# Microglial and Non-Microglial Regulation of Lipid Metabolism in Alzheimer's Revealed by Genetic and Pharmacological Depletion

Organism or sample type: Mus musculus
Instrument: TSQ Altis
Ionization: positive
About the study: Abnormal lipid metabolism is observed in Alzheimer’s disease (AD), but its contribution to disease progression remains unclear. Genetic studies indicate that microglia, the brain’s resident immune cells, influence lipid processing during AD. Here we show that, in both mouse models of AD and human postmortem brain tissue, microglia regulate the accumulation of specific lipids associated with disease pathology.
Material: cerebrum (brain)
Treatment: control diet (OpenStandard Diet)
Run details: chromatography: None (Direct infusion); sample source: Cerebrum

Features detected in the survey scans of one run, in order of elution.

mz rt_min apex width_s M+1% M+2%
905.5 9.54 3.0e5 18 - -
593.1 9.57 3.2e5 42 - -
885.1 9.57 2.8e5 20 - -
751.3 9.59 7.4e5 8 - -
718.7 9.59 3.7e5 47 - -
915.8 9.61 3.5e5 397 - -
637.4 9.61 3.4e5 167 - -
600.2 9.61 3.3e5 55 - -
720.6 9.61 3.0e5 43 - -
717.1 9.61 2.9e5 13 - -
911.6 9.63 3.2e5 322 - -
917.6 9.63 2.9e5 190 - -
481.2 9.63 2.9e5 60 - -
403.2 9.65 3.5e5 60 - -
571.5 9.67 3.1e5 203 - -
731.8 9.70 4.4e5 10 - -
745.4 9.70 4.1e5 13 - -
948.7 9.70 3.0e5 48 - -
530.8 9.70 2.8e5 9 - -
881.6 9.72 3.3e5 380 - -
899.2 9.72 3.2e5 12 - -
423.2 9.72 3.2e5 60 - -
567.3 9.74 3.2e5 183 - -
690.0 9.74 3.0e5 12 - -
918.6 9.74 2.8e5 27 - -
645.7 9.76 3.8e5 42 - -
824.0 9.76 3.4e5 18 - -
565.3 9.76 3.2e5 56 - -
986.6 9.76 2.8e5 169 - -
365.1 9.78 2.5e6 60 - -
749.7 9.78 6.3e5 10 - -
733.1 9.78 4.9e5 13 - -
911.9 9.78 2.8e5 149 - -
724.9 9.80 6.6e5 21 - -
411.2 9.80 3.4e5 60 - -
609.3 9.80 3.2e5 315 - -
353.1 9.80 2.9e5 60 - -
702.5 9.80 2.9e5 30 - -
938.6 9.80 2.8e5 202 - -
648.4 9.80 2.8e5 158 - -
657.5 9.80 2.8e5 46 - -
589.3 9.80 2.8e5 182 - -
730.6 9.83 7.6e5 157 - -
745.1 9.83 3.7e5 12 - -
357.1 9.83 3.2e5 60 - -
601.6 9.85 3.7e5 159 - -
728.5 9.85 3.4e5 163 - -
876.0 9.85 3.0e5 139 - -
936.5 9.85 2.9e5 180 - -
822.1 9.87 5.6e5 10 - -
897.0 9.87 3.4e5 20 - -
958.5 9.87 3.0e5 12 - -
926.4 9.89 3.0e5 173 - -
827.1 9.89 3.0e5 7 - -
387.1 9.89 2.9e5 60 - -
597.3 9.89 2.8e5 190 - -
978.5 9.89 2.8e5 164 - -
417.2 9.91 3.3e5 60 - -
389.1 9.91 2.9e5 60 - -
687.7 9.93 3.9e5 8 - -
902.9 9.93 3.3e5 148 - -
431.2 9.93 3.1e5 60 - -
391.2 9.96 4.3e5 60 - -
574.5 9.96 3.4e5 188 - -
419.2 9.96 3.3e5 60 - -
720.7 9.96 2.9e5 127 - -
465.2 9.98 6.8e5 60 - -
731.2 9.98 5.8e5 132 - -
405.2 9.98 4.6e5 60 - -
459.2 9.98 4.5e5 60 - -
377.2 10.00 2.1e6 60 - -
687.3 10.00 4.7e5 331 - -
453.2 10.00 4.5e5 60 - -
373.1 10.00 4.4e5 60 - -
362.2 10.00 4.2e5 60 - -
361.2 10.00 4.2e5 60 - -
645.6 10.00 3.8e5 364 - -
941.7 10.00 3.2e5 132 - -
550.3 10.00 3.2e5 199 - -
954.8 10.00 2.9e5 133 - -
934.5 10.00 2.9e5 153 - -
593.3 10.02 4.3e5 200 - -
894.6 10.02 3.7e5 372 - -
871.3 10.02 2.8e5 126 - -
933.9 10.02 2.8e5 144 - -
914.0 12.03 5.2e5 138 - -
896.5 12.03 5.0e5 171 - -
651.5 12.03 4.1e5 205 - -
912.6 12.03 3.7e5 170 86 -
565.5 12.03 3.2e5 134 - -
948.6 12.03 3.1e5 138 - -
828.6 12.04 7.4e5 195 - -
572.5 12.04 4.3e5 204 - -
920.4 12.04 3.2e5 160 56 -
691.6 12.06 3.8e5 137 - -
605.3 12.06 3.0e5 362 - -
928.7 12.06 2.9e5 132 - -
918.7 12.08 2.9e5 133 - -
652.7 12.08 2.9e5 9 - -
915.0 12.09 4.2e5 9 - -
715.5 12.09 2.9e5 131 - -
571.1 12.09 2.8e5 6 - -
751.7 12.11 7.2e5 139 - -
704.2 12.11 3.3e5 130 - -
716.6 12.11 3.3e5 148 - -
902.6 12.11 3.3e5 327 85 -
886.2 12.11 3.2e5 10 - -
595.2 12.13 3.9e5 165 - -
942.3 12.13 3.3e5 158 - -
893.6 12.13 3.2e5 185 - -
990.9 12.13 3.1e5 157 - -
980.7 12.13 3.0e5 142 99 -
745.6 12.14 4.7e5 209 - -
721.7 12.14 3.7e5 6 - -
603.1 12.14 3.5e5 8 - -
932.1 12.14 3.2e5 19 - -
574.9 12.14 3.1e5 11 - -
929.8 12.14 3.0e5 47 - -
729.5 12.16 3.8e5 324 - -
868.2 12.16 3.5e5 138 - -
718.8 12.16 3.3e5 23 - -
979.5 12.16 2.8e5 10 - -
745.0 12.18 4.1e5 8 - -
878.6 12.18 4.0e5 22 - -
720.7 12.18 3.5e5 7 - -
885.4 12.18 3.4e5 24 - -
905.1 12.18 2.9e5 140 - -
558.4 12.18 2.8e5 201 - -
870.6 12.19 4.6e5 195 - -
880.5 12.19 3.7e5 350 - -
920.9 12.19 2.9e5 138 - -
926.0 12.21 2.8e5 37 - -
936.7 12.23 3.2e5 15 - -
872.8 12.23 2.9e5 7 - -
732.8 12.24 3.9e5 16 - -
939.6 12.24 3.1e5 163 - -
913.7 12.26 6.1e5 33 - -
858.6 12.26 4.2e5 220 - -
669.2 12.26 3.2e5 16 - -
997.6 12.28 3.2e5 146 - -
924.6 12.31 3.1e5 162 - -
908.6 12.31 2.8e5 187 - -
898.1 12.33 3.5e5 8 - -
933.5 12.33 3.2e5 22 - -
941.5 12.33 3.2e5 207 - -
746.4 12.34 1.5e6 172 - -
915.4 12.34 3.2e5 11 - -
916.3 12.34 3.1e5 19 72 -
882.2 12.34 2.9e5 17 - -
837.5 12.36 4.2e5 21 - -
874.5 12.36 3.4e5 179 - -
621.1 12.38 3.4e5 8 - -
932.6 12.38 3.2e5 24 - -
918.4 12.38 2.9e5 178 - -
702.7 12.38 2.8e5 30 - -
592.8 12.38 2.8e5 10 - -
629.7 12.39 3.5e5 8 - -
970.2 12.39 3.3e5 19 - -
892.8 12.39 3.1e5 144 - -
689.6 12.39 3.0e5 7 - -
635.5 12.39 2.8e5 41 - -
731.3 12.41 6.4e5 22 - -
903.9 12.41 3.2e5 5 - -
906.3 12.41 3.1e5 169 - -
945.5 12.41 2.9e5 178 - -
732.2 12.43 6.0e5 15 - -
879.6 12.43 3.1e5 32 - -
619.3 12.43 3.1e5 19 - -
730.3 12.44 6.2e5 9 - -
910.9 12.44 2.9e5 18 - -
535.7 12.44 2.8e5 7 - -
870.0 12.46 3.8e5 31 - -
866.8 12.46 3.6e5 8 - -
868.3 12.46 3.1e5 8 - -
950.6 12.46 3.0e5 30 - -
956.4 12.49 2.9e5 43 - -
707.1 12.49 2.8e5 17 - -
599.1 12.53 4.7e5 198 - -
884.4 12.54 3.9e5 36 - -
888.6 12.54 3.9e5 163 - -
654.3 12.54 3.1e5 7 - -
894.5 12.58 3.5e5 26 - -
912.7 12.59 3.8e5 20 - -
719.1 12.59 3.1e5 21 - -
940.5 12.59 3.0e5 37 - -
937.9 12.59 2.8e5 4 - -
746.5 12.61 1.6e6 31 - -
674.9 12.61 8.5e5 8 - -
636.9 12.63 3.0e5 12 - -
944.6 12.63 2.9e5 176 - -
898.0 12.63 2.8e5 10 - -
618.5 12.63 2.8e5 15 - -
545.2 12.64 3.3e5 24 - -
574.2 12.64 3.1e5 10 - -
970.7 12.64 2.9e5 12 - -
931.6 12.64 2.9e5 40 - -
873.8 12.66 3.2e5 4 - -
721.2 12.66 3.1e5 13 - -
936.8 12.66 2.8e5 21 - -
962.4 12.66 2.8e5 21 - -
